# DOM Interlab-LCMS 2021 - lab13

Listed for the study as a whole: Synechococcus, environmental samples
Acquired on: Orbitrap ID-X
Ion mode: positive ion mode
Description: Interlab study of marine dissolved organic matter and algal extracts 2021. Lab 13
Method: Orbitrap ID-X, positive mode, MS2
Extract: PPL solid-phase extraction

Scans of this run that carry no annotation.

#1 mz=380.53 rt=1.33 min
mz | relative abundance
113.17 | 216
173.55 | 263
232.31 | 523
233.31 | 797
250.33 | 613
251.34 | 1000
363.48 | 300
380.55 | 575
380.58 | 409
380.61 | 619

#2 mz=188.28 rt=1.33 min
mz | relative abundance
56.11 | 306
70.13 | 81
98.16 | 891
121.15 | 158
130.22 | 657
131.10 | 142
149.12 | 290
149.17 | 1000
158.24 | 242
167.15 | 145

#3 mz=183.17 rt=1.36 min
mz | relative abundance
57.00 | 136
73.01 | 216
91.04 | 122
114.08 | 1000
119.09 | 63
123.20 | 60
132.11 | 537
142.10 | 134
155.14 | 80
160.13 | 186

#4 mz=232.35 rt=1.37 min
mz | relative abundance
84.13 | 901
98.16 | 179
126.18 | 1000
138.19 | 208
140.21 | 171
150.09 | 141
154.20 | 239
168.12 | 114
232.35 | 118
232.36 | 667

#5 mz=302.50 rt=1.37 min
mz | relative abundance
70.13 | 116
145.19 | 217
162.24 | 230
167.25 | 108
201.32 | 96
202.31 | 827
209.30 | 79
302.44 | 306
302.48 | 213
302.50 | 1000

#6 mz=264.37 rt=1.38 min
mz | relative abundance
84.13 | 548
126.18 | 1000
154.20 | 126
196.25 | 134
214.32 | 96
232.35 | 155
246.36 | 84
264.38 | 874
264.42 | 939
264.46 | 363

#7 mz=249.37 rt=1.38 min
mz | relative abundance
144.22 | 114
158.25 | 163
172.27 | 202
187.31 | 525
202.29 | 145
213.31 | 109
231.34 | 266
232.31 | 132
249.37 | 1000
249.41 | 269

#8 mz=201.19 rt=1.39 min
mz | relative abundance
81.15 | 87
95.18 | 77
114.08 | 151
116.09 | 375
123.20 | 112
132.11 | 1000
150.13 | 182
151.23 | 66
160.13 | 275
178.16 | 80

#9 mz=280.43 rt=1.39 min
mz | relative abundance
123.20 | 50
220.28 | 37
245.37 | 73
262.40 | 46
263.36 | 35
263.40 | 83
280.37 | 167
280.39 | 136
280.43 | 1000
280.47 | 461

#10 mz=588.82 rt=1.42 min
mz | relative abundance
222.30 | 482
224.31 | 554
238.34 | 224
347.49 | 341
488.65 | 191
520.71 | 547
521.71 | 182
552.77 | 331
553.77 | 130
588.82 | 1000

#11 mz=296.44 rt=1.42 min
mz | relative abundance
148.19 | 66
178.26 | 52
236.36 | 132
238.34 | 56
278.41 | 46
278.45 | 50
296.40 | 59
296.44 | 951
296.48 | 1000
296.52 | 55

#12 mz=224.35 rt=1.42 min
mz | relative abundance
57.00 | 84
93.16 | 98
98.07 | 91
114.08 | 1000
132.11 | 166
142.10 | 503
160.13 | 223
165.22 | 72
224.35 | 248
224.39 | 158

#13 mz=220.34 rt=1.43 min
mz | relative abundance
84.13 | 163
111.15 | 264
120.18 | 252
126.18 | 147
128.20 | 532
170.25 | 524
220.32 | 121
220.35 | 1000
220.36 | 256
220.39 | 133

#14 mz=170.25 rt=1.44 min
mz | relative abundance
55.11 | 149
82.15 | 221
83.13 | 573
84.13 | 187
86.15 | 130
110.17 | 203
111.15 | 737
128.20 | 1000
170.25 | 98
170.32 | 122

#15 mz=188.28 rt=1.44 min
mz | relative abundance
60.10 | 67
82.15 | 133
83.13 | 329
84.13 | 267
86.15 | 90
110.17 | 156
111.15 | 606
126.18 | 167
128.20 | 1000
170.25 | 393

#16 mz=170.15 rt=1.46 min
mz | relative abundance
55.11 | 150
82.15 | 245
83.13 | 602
84.13 | 194
86.15 | 125
110.17 | 203
111.15 | 757
128.20 | 1000
170.25 | 102
170.32 | 115

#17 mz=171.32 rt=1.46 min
mz | relative abundance
55.11 | 292
72.12 | 461
83.13 | 265
84.14 | 258
89.16 | 315
111.15 | 279
112.16 | 389
128.20 | 198
129.20 | 541
171.32 | 1000

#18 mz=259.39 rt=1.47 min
mz | relative abundance
70.13 | 671
84.13 | 190
130.18 | 53
130.22 | 1000
138.19 | 39
173.54 | 69
242.34 | 254
259.36 | 48
259.39 | 172
259.40 | 84

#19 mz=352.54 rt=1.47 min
mz | relative abundance
74.13 | 171
88.16 | 150
98.16 | 130
160.26 | 334
174.29 | 1000
320.49 | 114
335.46 | 114
352.53 | 484
352.55 | 289
352.56 | 149

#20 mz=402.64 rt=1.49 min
mz | relative abundance
129.15 | 396
157.17 | 354
173.54 | 1000
173.55 | 531
194.27 | 637
247.40 | 646
312.47 | 703
351.42 | 391
369.45 | 649
369.48 | 434

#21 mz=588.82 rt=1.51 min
mz | relative abundance
222.30 | 516
224.31 | 625
238.34 | 250
347.49 | 338
488.65 | 169
520.71 | 658
521.71 | 241
552.77 | 298
553.77 | 133
588.82 | 1000

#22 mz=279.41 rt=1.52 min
mz | relative abundance
57.13 | 39
87.13 | 28
149.17 | 285
201.25 | 118
219.27 | 308
219.33 | 27
261.38 | 90
279.37 | 1000
279.41 | 507
279.45 | 228

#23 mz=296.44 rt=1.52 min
mz | relative abundance
88.13 | 204
173.54 | 45
178.26 | 66
194.31 | 57
236.36 | 139
238.34 | 121
296.40 | 43
296.44 | 1000
296.48 | 464
296.52 | 47

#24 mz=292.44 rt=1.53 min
mz | relative abundance
83.13 | 27
110.21 | 29
173.54 | 43
233.31 | 39
251.29 | 48
274.41 | 88
275.37 | 61
292.41 | 208
292.44 | 1000
292.48 | 486

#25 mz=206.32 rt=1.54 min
mz | relative abundance
85.04 | 1000
103.07 | 296
126.11 | 124
144.14 | 141
148.21 | 84
149.12 | 130
162.25 | 233
190.19 | 101
190.27 | 386
190.31 | 120

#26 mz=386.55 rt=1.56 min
mz | relative abundance
83.13 | 89
85.11 | 174
87.13 | 94
111.15 | 120
113.14 | 135
127.16 | 84
131.16 | 95
155.19 | 1000
173.22 | 398
191.24 | 104

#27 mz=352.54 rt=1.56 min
mz | relative abundance
74.13 | 265
88.16 | 295
112.19 | 264
132.23 | 252
160.26 | 369
174.28 | 1000
320.49 | 253
352.52 | 759
352.54 | 467
352.56 | 261

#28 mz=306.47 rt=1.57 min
mz | relative abundance
87.13 | 27
96.18 | 61
137.20 | 64
171.31 | 33
261.38 | 30
274.41 | 54
289.40 | 137
306.44 | 225
306.47 | 1000
306.51 | 193

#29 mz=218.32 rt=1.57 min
mz | relative abundance
84.13 | 723
98.16 | 617
115.09 | 669
126.18 | 957
140.21 | 703
158.24 | 875
177.15 | 676
182.26 | 891
218.33 | 1000
218.37 | 938

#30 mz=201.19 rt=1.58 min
mz | relative abundance
81.15 | 117
95.18 | 97
114.08 | 150
116.09 | 417
123.20 | 108
132.11 | 1000
150.13 | 181
151.23 | 93
160.13 | 311
178.16 | 96

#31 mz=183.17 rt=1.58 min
mz | relative abundance
57.00 | 152
73.01 | 119
91.04 | 82
98.07 | 53
114.08 | 1000
119.09 | 43
123.20 | 52
132.10 | 173
142.10 | 187
160.13 | 78

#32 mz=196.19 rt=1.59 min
mz | relative abundance
73.01 | 381
89.15 | 139
90.15 | 133
91.04 | 225
114.08 | 1000
132.11 | 215
134.22 | 51
196.29 | 37
196.33 | 52
196.36 | 63

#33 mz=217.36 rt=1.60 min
mz | relative abundance
69.14 | 36
111.15 | 46
115.09 | 150
121.22 | 35
126.18 | 41
158.24 | 40
177.15 | 138
195.18 | 123
217.32 | 1000
217.35 | 58

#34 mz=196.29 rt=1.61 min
mz | relative abundance
73.01 | 436
89.15 | 216
90.15 | 201
91.04 | 288
114.08 | 1000
132.11 | 601
134.22 | 79
155.14 | 80
196.33 | 111
196.36 | 132

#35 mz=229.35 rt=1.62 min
mz | relative abundance
83.13 | 506
84.13 | 599
98.16 | 271
110.17 | 339
111.15 | 662
126.18 | 411
128.20 | 752
152.22 | 235
170.25 | 1000
229.35 | 240

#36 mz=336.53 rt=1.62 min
mz | relative abundance
99.14 | 62
144.24 | 95
155.19 | 52
162.27 | 1000
173.54 | 70
304.48 | 321
319.45 | 79
336.48 | 150
336.51 | 397
336.54 | 646

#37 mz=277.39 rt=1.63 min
mz | relative abundance
164.05 | 105
174.04 | 59
192.07 | 126
214.13 | 95
231.34 | 529
254.13 | 110
259.36 | 495
277.39 | 1000
277.43 | 770
277.47 | 98

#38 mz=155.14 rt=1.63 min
mz | relative abundance
67.12 | 58
73.01 | 996
91.04 | 867
95.14 | 61
109.07 | 156
114.08 | 1000
125.13 | 129
132.10 | 584
155.17 | 136
155.31 | 49

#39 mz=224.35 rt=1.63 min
mz | relative abundance
57.00 | 76
93.16 | 122
98.07 | 80
114.08 | 1000
132.11 | 153
142.10 | 541
160.13 | 215
165.22 | 86
224.35 | 284
224.39 | 379

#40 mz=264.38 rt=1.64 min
mz | relative abundance
127.16 | 70
196.29 | 77
200.31 | 45
203.30 | 65
218.33 | 154
228.33 | 80
246.36 | 457
264.38 | 1000
264.42 | 791
264.46 | 197

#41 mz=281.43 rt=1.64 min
mz | relative abundance
72.15 | 42
136.21 | 113
173.55 | 36
245.37 | 319
263.36 | 38
263.40 | 278
281.39 | 116
281.43 | 1000
281.47 | 54
281.47 | 57

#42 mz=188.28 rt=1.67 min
mz | relative abundance
60.10 | 251
82.15 | 233
83.13 | 1000
84.13 | 975
86.15 | 213
110.17 | 293
111.15 | 789
126.18 | 334
128.20 | 851
170.25 | 755

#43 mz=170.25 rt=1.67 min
mz | relative abundance
55.11 | 209
60.10 | 197
82.15 | 255
83.13 | 1000
84.13 | 886
86.15 | 216
110.17 | 339
111.15 | 580
115.09 | 293
128.20 | 710

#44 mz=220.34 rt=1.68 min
mz | relative abundance
83.13 | 177
84.13 | 185
111.15 | 183
126.18 | 96
128.20 | 252
136.20 | 102
170.25 | 338
220.31 | 117
220.35 | 1000
220.39 | 232

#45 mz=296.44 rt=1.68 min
mz | relative abundance
88.13 | 218
151.22 | 40
178.26 | 72
194.31 | 50
236.36 | 108
238.34 | 151
296.40 | 41
296.44 | 1000
296.48 | 564
296.52 | 47

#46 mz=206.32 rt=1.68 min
mz | relative abundance
59.11 | 396
87.13 | 833
89.15 | 336
93.16 | 76
103.14 | 1000
103.18 | 167
121.18 | 80
135.21 | 93
149.24 | 248
163.26 | 360

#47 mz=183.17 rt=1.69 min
mz | relative abundance
57.00 | 125
73.01 | 240
91.04 | 123
114.08 | 1000
119.09 | 78
132.11 | 558
142.10 | 135
155.14 | 82
160.13 | 200
183.29 | 87

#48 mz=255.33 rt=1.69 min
mz | relative abundance
58.12 | 113
130.19 | 108
158.24 | 204
159.23 | 404
176.27 | 432
208.25 | 251
238.29 | 335
255.33 | 203
255.39 | 205
255.42 | 1000

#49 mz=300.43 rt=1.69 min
mz | relative abundance
127.20 | 181
179.30 | 134
226.37 | 156
240.40 | 88
264.42 | 67
282.41 | 203
300.43 | 1000
300.46 | 91
300.48 | 281
300.51 | 70

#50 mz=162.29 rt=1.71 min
mz | relative abundance
85.04 | 41
102.16 | 41
117.09 | 23
121.21 | 37
146.24 | 28
147.21 | 36
147.25 | 30
162.22 | 551
162.25 | 251
162.29 | 1000

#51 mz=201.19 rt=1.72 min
mz | relative abundance
81.15 | 105
95.18 | 119
114.08 | 140
116.09 | 172
123.20 | 184
132.11 | 1000
150.13 | 556
151.23 | 119
160.13 | 184
178.16 | 247

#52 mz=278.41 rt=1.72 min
mz | relative abundance
163.25 | 84
166.25 | 72
173.54 | 47
219.27 | 145
246.38 | 67
260.39 | 46
278.38 | 69
278.41 | 1000
278.45 | 777
278.49 | 143

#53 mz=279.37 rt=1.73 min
mz | relative abundance
116.19 | 57
136.21 | 95
149.17 | 232
201.25 | 88
219.27 | 335
261.38 | 118
279.37 | 1000
279.41 | 498
279.45 | 113
279.48 | 62

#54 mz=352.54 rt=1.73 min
mz | relative abundance
74.13 | 585
88.16 | 121
112.19 | 177
118.20 | 1000
160.26 | 139
174.29 | 285
320.49 | 139
335.46 | 137
352.52 | 318
352.55 | 327

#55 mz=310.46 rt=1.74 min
mz | relative abundance
135.18 | 33
161.26 | 40
236.35 | 23
278.40 | 77
293.40 | 34
310.44 | 29
310.46 | 1000
310.47 | 180
310.51 | 258
310.55 | 21

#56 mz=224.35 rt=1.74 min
mz | relative abundance
57.00 | 89
93.16 | 129
98.07 | 91
114.08 | 1000
132.11 | 160
142.10 | 548
160.13 | 232
165.22 | 94
224.35 | 283
224.39 | 328

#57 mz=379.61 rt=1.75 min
mz | relative abundance
71.16 | 66
105.14 | 42
126.18 | 42
232.31 | 849
233.31 | 129
250.33 | 1000
251.34 | 172
318.43 | 78
379.53 | 137
379.57 | 127

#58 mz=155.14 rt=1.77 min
mz | relative abundance
67.12 | 75
73.01 | 1000
91.04 | 830
109.07 | 187
114.08 | 918
114.20 | 190
125.13 | 146
132.10 | 670
155.17 | 101
155.31 | 110

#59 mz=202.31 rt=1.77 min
mz | relative abundance
83.13 | 378
98.16 | 1000
99.14 | 390
110.17 | 295
111.15 | 344
128.20 | 252
140.21 | 644
142.23 | 457
202.29 | 228
202.31 | 305

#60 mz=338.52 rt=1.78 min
mz | relative abundance
87.13 | 289
130.22 | 750
146.23 | 421
160.26 | 329
306.46 | 1000
321.43 | 220
338.50 | 473
338.51 | 425
338.53 | 991
338.57 | 247

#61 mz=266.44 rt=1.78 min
mz | relative abundance
164.31 | 59
206.32 | 54
248.34 | 28
248.37 | 55
248.41 | 27
249.37 | 27
266.37 | 80
266.40 | 312
266.44 | 1000
266.47 | 126

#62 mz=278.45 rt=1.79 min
mz | relative abundance
149.17 | 25
166.25 | 29
201.25 | 26
219.27 | 82
246.36 | 19
261.38 | 28
278.38 | 24
278.41 | 247
278.45 | 1000
278.49 | 54

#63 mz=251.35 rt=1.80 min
mz | relative abundance
59.11 | 251
88.13 | 283
146.20 | 1000
233.31 | 86
233.32 | 186
233.36 | 109
251.30 | 61
251.35 | 585
251.39 | 504
251.42 | 65

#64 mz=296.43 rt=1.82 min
mz | relative abundance
69.10 | 160
97.12 | 604
109.14 | 148
127.16 | 569
187.25 | 959
219.30 | 309
247.33 | 182
296.43 | 182
296.44 | 435
296.48 | 1000

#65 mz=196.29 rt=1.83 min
mz | relative abundance
116.08 | 92
120.16 | 105
122.18 | 91
123.19 | 121
124.20 | 96
134.19 | 45
138.23 | 36
151.21 | 234
156.26 | 128
166.25 | 1000

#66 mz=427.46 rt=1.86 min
mz | relative abundance
71.16 | 45
85.19 | 41
111.15 | 41
129.18 | 56
147.21 | 44
269.38 | 427
271.40 | 193
285.39 | 42
299.42 | 63
427.46 | 1000

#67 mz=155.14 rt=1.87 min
mz | relative abundance
67.12 | 53
73.01 | 859
91.04 | 685
95.14 | 63
109.07 | 106
114.08 | 1000
114.20 | 136
132.10 | 234
155.22 | 50
155.31 | 84

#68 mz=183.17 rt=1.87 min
mz | relative abundance
57.00 | 145
73.01 | 238
91.04 | 119
114.08 | 1000
119.09 | 89
123.20 | 83
124.20 | 88
132.11 | 552
142.10 | 115
160.13 | 187

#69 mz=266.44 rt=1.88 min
mz | relative abundance
136.20 | 95
162.24 | 223
164.31 | 80
188.24 | 126
206.27 | 147
220.30 | 34
249.37 | 34
266.35 | 219
266.40 | 265
266.44 | 1000

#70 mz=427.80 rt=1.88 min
mz | relative abundance
71.16 | 82
85.19 | 89
101.16 | 70
111.15 | 96
129.18 | 119
147.21 | 75
269.38 | 426
270.38 | 85
271.40 | 214
427.46 | 1000

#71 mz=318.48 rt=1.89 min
mz | relative abundance
111.15 | 44
164.31 | 42
173.55 | 45
180.28 | 457
258.40 | 176
301.42 | 57
301.45 | 157
318.45 | 226
318.48 | 1000
318.52 | 140

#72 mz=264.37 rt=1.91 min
mz | relative abundance
84.13 | 291
126.18 | 445
137.16 | 189
154.20 | 212
169.22 | 372
172.23 | 160
232.31 | 130
264.38 | 888
264.42 | 1000
264.46 | 557

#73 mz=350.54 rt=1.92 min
mz | relative abundance
89.15 | 42
151.25 | 63
173.54 | 64
190.24 | 44
332.51 | 58
333.44 | 84
333.47 | 84
350.47 | 84
350.51 | 269
350.54 | 1000

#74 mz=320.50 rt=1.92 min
mz | relative abundance
180.28 | 37
181.28 | 50
275.37 | 35
302.46 | 41
303.40 | 31
303.43 | 83
320.43 | 68
320.47 | 263
320.50 | 1000
320.54 | 41

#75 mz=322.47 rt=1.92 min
mz | relative abundance
126.18 | 120
138.19 | 556
144.21 | 113
168.23 | 132
186.26 | 151
290.41 | 67
322.45 | 67
322.46 | 63
322.48 | 326
322.52 | 1000

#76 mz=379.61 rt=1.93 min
mz | relative abundance
71.16 | 64
105.14 | 44
173.54 | 65
232.31 | 816
233.31 | 143
250.33 | 1000
251.34 | 168
362.48 | 43
379.53 | 150
379.57 | 115

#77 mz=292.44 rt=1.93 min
mz | relative abundance
96.18 | 59
119.20 | 24
159.22 | 40
228.36 | 26
251.29 | 30
274.41 | 184
275.37 | 50
292.41 | 151
292.44 | 1000
292.48 | 435

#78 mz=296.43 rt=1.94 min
mz | relative abundance
97.12 | 359
103.14 | 312
109.14 | 87
127.16 | 298
187.25 | 426
219.30 | 102
247.33 | 115
296.44 | 427
296.48 | 1000
296.52 | 150

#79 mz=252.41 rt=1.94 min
mz | relative abundance
162.25 | 50
164.31 | 68
178.26 | 51
192.29 | 54
234.34 | 235
234.38 | 44
252.34 | 69
252.37 | 438
252.41 | 1000
252.45 | 159

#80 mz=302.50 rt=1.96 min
mz | relative abundance
62.12 | 66
81.15 | 82
84.16 | 38
102.19 | 1000
123.24 | 258
128.23 | 39
302.44 | 58
302.48 | 69
302.50 | 745

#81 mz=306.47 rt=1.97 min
mz | relative abundance
96.18 | 151
137.20 | 37
173.54 | 34
228.36 | 39
256.39 | 30
274.42 | 161
289.40 | 36
306.44 | 120
306.47 | 1000
306.51 | 264

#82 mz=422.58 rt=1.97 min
mz | relative abundance
126.18 | 1000
127.16 | 730
138.19 | 758
144.21 | 463
155.19 | 313
168.23 | 445
186.26 | 833
187.25 | 825
204.29 | 673
422.60 | 495

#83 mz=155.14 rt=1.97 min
mz | relative abundance
67.12 | 78
73.01 | 962
91.04 | 834
95.14 | 108
109.07 | 167
114.08 | 1000
114.20 | 203
132.10 | 642
155.14 | 88
155.31 | 117

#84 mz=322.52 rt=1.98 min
mz | relative abundance
123.23 | 38
126.18 | 41
138.19 | 156
186.26 | 34
192.36 | 34
305.42 | 42
322.45 | 56
322.47 | 37
322.48 | 158
322.52 | 1000

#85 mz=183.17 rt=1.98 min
mz | relative abundance
57.00 | 140
73.01 | 207
91.04 | 129
114.08 | 1000
119.09 | 75
123.20 | 89
132.11 | 590
142.10 | 114
155.14 | 68
160.13 | 193

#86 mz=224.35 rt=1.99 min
mz | relative abundance
57.00 | 79
93.16 | 144
98.07 | 93
114.08 | 1000
132.11 | 157
142.10 | 500
160.13 | 205
165.22 | 92
224.35 | 267
224.39 | 421

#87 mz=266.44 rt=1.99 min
mz | relative abundance
129.14 | 663
137.20 | 376
180.28 | 649
194.31 | 509
201.23 | 486
208.34 | 591
222.37 | 421
250.35 | 1000
250.39 | 891
250.43 | 386

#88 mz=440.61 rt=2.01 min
mz | relative abundance
126.18 | 1000
127.16 | 271
138.19 | 386
144.21 | 213
168.23 | 250
173.54 | 231
186.26 | 327
187.25 | 373
204.29 | 942
423.56 | 251

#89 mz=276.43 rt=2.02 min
mz | relative abundance
99.14 | 172
164.05 | 62
192.07 | 67
231.34 | 203
241.35 | 105
254.13 | 61
259.36 | 135
276.40 | 357
276.43 | 1000
276.47 | 237

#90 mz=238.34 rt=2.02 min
mz | relative abundance
178.25 | 371
192.29 | 121
197.31 | 173
206.25 | 106
206.29 | 104
220.31 | 181
238.31 | 123
238.34 | 449
238.38 | 727
238.42 | 1000

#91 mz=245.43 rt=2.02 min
mz | relative abundance
69.14 | 163
96.18 | 122
114.20 | 1000
132.23 | 242
142.19 | 80
227.40 | 132
228.39 | 686
245.37 | 114
245.41 | 209
245.43 | 806

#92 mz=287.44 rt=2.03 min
mz | relative abundance
83.13 | 197
84.13 | 254
111.15 | 387
118.20 | 233
126.18 | 273
128.20 | 402
170.25 | 1000
287.42 | 188
287.45 | 263
287.46 | 232

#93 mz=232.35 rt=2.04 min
mz | relative abundance
84.13 | 131
98.16 | 319
99.14 | 409
126.18 | 139
128.20 | 193
138.19 | 233
140.21 | 273
232.36 | 1000
232.38 | 153
232.40 | 220

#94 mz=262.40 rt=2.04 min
mz | relative abundance
65.10 | 76
72.15 | 64
95.14 | 56
129.14 | 156
142.19 | 66
169.17 | 54
201.23 | 109
262.37 | 117
262.40 | 1000
262.44 | 351

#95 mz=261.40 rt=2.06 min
mz | relative abundance
72.15 | 1000
84.13 | 743
118.20 | 737
144.21 | 345
198.31 | 147
211.32 | 121
243.35 | 174
244.36 | 188
261.38 | 326
261.40 | 193

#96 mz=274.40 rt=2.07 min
mz | relative abundance
56.11 | 385
84.13 | 163
88.16 | 871
139.18 | 131
167.20 | 199
256.37 | 323
274.40 | 228
274.42 | 1000
274.44 | 199
274.45 | 340

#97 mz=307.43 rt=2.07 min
mz | relative abundance
116.19 | 120
214.32 | 142
245.37 | 92
275.42 | 131
276.42 | 69
289.40 | 231
289.44 | 68
307.43 | 1000
307.47 | 634
307.51 | 207

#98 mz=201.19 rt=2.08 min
mz | relative abundance
81.15 | 177
95.18 | 179
114.08 | 264
116.09 | 403
123.20 | 292
132.10 | 1000
150.13 | 159
151.23 | 180
160.13 | 299
201.30 | 105

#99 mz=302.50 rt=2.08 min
mz | relative abundance
62.12 | 66
70.13 | 70
81.15 | 76
102.19 | 1000
123.24 | 285
186.21 | 94
302.44 | 61
302.48 | 72
302.50 | 768
302.52 | 119

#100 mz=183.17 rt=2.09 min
mz | relative abundance
57.00 | 168
73.01 | 108
91.04 | 89
98.07 | 57
114.08 | 1000
119.09 | 44
123.20 | 78
132.11 | 177
142.10 | 183
160.13 | 87
